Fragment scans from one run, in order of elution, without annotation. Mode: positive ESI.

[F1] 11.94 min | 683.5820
139.070 -> I=24 / 145.960 -> I=24 / 216.136 -> I=24 / 300.046 -> I=24 / 332.255 -> I=25 / 346.217 -> I=26 / 348.300 -> I=48 / 362.925 -> I=27 / 378.339 -> I=28 / 380.289 -> I=30 / 430.922 -> I=28 / 456.374 -> I=26 / 457.376 -> I=30 / 463.335 -> I=29 / 463.377 -> I=32 / 502.367 -> I=48 / 511.371 -> I=36 / 512.377 -> I=34 / 513.377 -> I=34 / 567.428 -> I=41 / 569.452 -> I=100 / 681.447 -> I=30

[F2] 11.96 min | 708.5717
158.964 -> I=23 / 226.951 -> I=22 / 228.817 -> I=13 / 439.200 -> I=30 / 440.201 -> I=12 / 472.337 -> I=11 / 495.265 -> I=100 / 496.272 -> I=38 / 546.462 -> I=13 / 551.326 -> I=74 / 552.333 -> I=25 / 607.387 -> I=16 / 608.391 -> I=14 / 639.409 -> I=14 / 663.456 -> I=62 / 664.460 -> I=51 / 665.460 -> I=22 / 704.453 -> I=39 / 705.460 -> I=39 / 705.565 -> I=12 / 706.468 -> I=23 / 706.816 -> I=16

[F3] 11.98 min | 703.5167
158.961 -> I=36 / 226.951 -> I=100 / 227.951 -> I=9 / 296.904 -> I=9 / 362.925 -> I=25 / 383.138 -> I=14 / 430.912 -> I=70 / 431.913 -> I=9 / 485.297 -> I=10 / 495.265 -> I=36 / 498.898 -> I=20 / 551.329 -> I=33 / 566.889 -> I=15 / 607.387 -> I=12 / 634.891 -> I=8 / 663.455 -> I=52 / 699.472 -> I=10 / 699.984 -> I=10 / 700.535 -> I=10 / 701.406 -> I=10 / 701.475 -> I=20 / 701.544 -> I=10

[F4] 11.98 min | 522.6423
126.948 -> I=7 / 218.916 -> I=7 / 270.317 -> I=12 / 318.998 -> I=7 / 320.879 -> I=8 / 357.146 -> I=7 / 360.690 -> I=7 / 363.868 -> I=7 / 386.247 -> I=7 / 410.290 -> I=6 / 439.740 -> I=7 / 440.905 -> I=7 / 441.307 -> I=7 / 461.180 -> I=7 / 480.511 -> I=100 / 481.362 -> I=10 / 481.516 -> I=25 / 484.394 -> I=7 / 506.449 -> I=7 / 508.574 -> I=11 / 520.056 -> I=8 / 520.583 -> I=12

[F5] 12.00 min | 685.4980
226.952 -> I=27 / 456.378 -> I=27 / 511.380 -> I=29 / 569.455 -> I=35 / 664.458 -> I=32 / 683.436 -> I=100 / 683.524 -> I=92

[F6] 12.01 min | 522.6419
136.108 -> I=13 / 144.985 -> I=12 / 182.895 -> I=13 / 182.965 -> I=14 / 226.954 -> I=13 / 254.297 -> I=12 / 256.261 -> I=13 / 270.321 -> I=12 / 330.843 -> I=20 / 331.857 -> I=13 / 363.284 -> I=12 / 385.198 -> I=16 / 387.175 -> I=15 / 389.850 -> I=13 / 463.439 -> I=12 / 479.671 -> I=12 / 480.514 -> I=100 / 480.569 -> I=18 / 481.511 -> I=20 / 519.329 -> I=16 / 520.447 -> I=13 / 520.571 -> I=18

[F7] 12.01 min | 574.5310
114.088 -> I=5 / 194.855 -> I=5 / 209.155 -> I=10 / 226.951 -> I=6 / 227.968 -> I=4 / 291.202 -> I=4 / 331.191 -> I=5 / 360.317 -> I=4 / 387.136 -> I=4 / 387.300 -> I=5 / 388.068 -> I=5 / 388.318 -> I=100 / 389.320 -> I=25 / 389.387 -> I=4 / 407.240 -> I=5 / 408.385 -> I=9 / 409.380 -> I=5 / 411.314 -> I=4 / 414.355 -> I=4 / 472.377 -> I=5 / 473.376 -> I=7 / 531.409 -> I=4

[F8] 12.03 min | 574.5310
388.320 -> I=100 / 389.322 -> I=27 / 390.324 -> I=5 / 472.377 -> I=6

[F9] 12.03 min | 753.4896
94.065 -> I=7 / 201.119 -> I=4 / 226.952 -> I=16 / 362.925 -> I=6 / 399.096 -> I=5 / 419.242 -> I=5 / 419.285 -> I=5 / 420.749 -> I=6 / 425.260 -> I=6 / 463.396 -> I=5 / 535.285 -> I=5 / 611.980 -> I=5 / 683.413 -> I=5 / 685.438 -> I=100 / 686.443 -> I=46 / 687.446 -> I=15 / 688.451 -> I=5 / 709.387 -> I=6 / 711.376 -> I=7 / 712.378 -> I=5 / 713.393 -> I=5 / 751.521 -> I=7

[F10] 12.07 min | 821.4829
146.114 -> I=7 / 152.136 -> I=7 / 221.969 -> I=7 / 226.948 -> I=14 / 251.141 -> I=7 / 265.960 -> I=7 / 291.171 -> I=7 / 318.234 -> I=7 / 336.934 -> I=7 / 358.309 -> I=7 / 447.899 -> I=9 / 487.316 -> I=9 / 488.336 -> I=7 / 489.093 -> I=7 / 566.518 -> I=9 / 566.899 -> I=10 / 685.434 -> I=100 / 686.436 -> I=45 / 692.518 -> I=8 / 765.511 -> I=9 / 817.641 -> I=12 / 818.568 -> I=8

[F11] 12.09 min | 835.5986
158.961 -> I=17 / 165.010 -> I=6 / 173.077 -> I=100 / 174.124 -> I=6 / 175.089 -> I=8 / 226.951 -> I=77 / 228.970 -> I=7 / 265.948 -> I=6 / 294.938 -> I=15 / 296.993 -> I=7 / 362.923 -> I=9 / 430.914 -> I=11 / 494.570 -> I=8 / 566.886 -> I=21 / 634.881 -> I=13 / 635.468 -> I=6 / 700.101 -> I=7 / 702.860 -> I=28 / 704.071 -> I=6 / 770.845 -> I=9 / 771.477 -> I=8 / 831.633 -> I=10

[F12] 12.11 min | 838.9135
158.963 -> I=18 / 173.077 -> I=68 / 175.124 -> I=14 / 177.138 -> I=10 / 226.951 -> I=100 / 227.956 -> I=14 / 294.936 -> I=11 / 301.217 -> I=9 / 362.924 -> I=19 / 430.911 -> I=44 / 431.915 -> I=8 / 432.909 -> I=6 / 498.900 -> I=19 / 566.887 -> I=68 / 567.893 -> I=14 / 634.874 -> I=21 / 671.264 -> I=7 / 702.861 -> I=50 / 703.876 -> I=8 / 770.856 -> I=10 / 835.653 -> I=8 / 836.592 -> I=6

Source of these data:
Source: Cyanobacteria
Acquired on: maXis
Study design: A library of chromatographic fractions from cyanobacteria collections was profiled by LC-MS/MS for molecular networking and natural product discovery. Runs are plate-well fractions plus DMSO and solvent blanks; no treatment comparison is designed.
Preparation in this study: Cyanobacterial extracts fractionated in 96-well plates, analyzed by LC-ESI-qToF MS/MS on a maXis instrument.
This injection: method: LC-ESI-qToF MS/MS, maXis
Data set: Cyanobacteria
Repository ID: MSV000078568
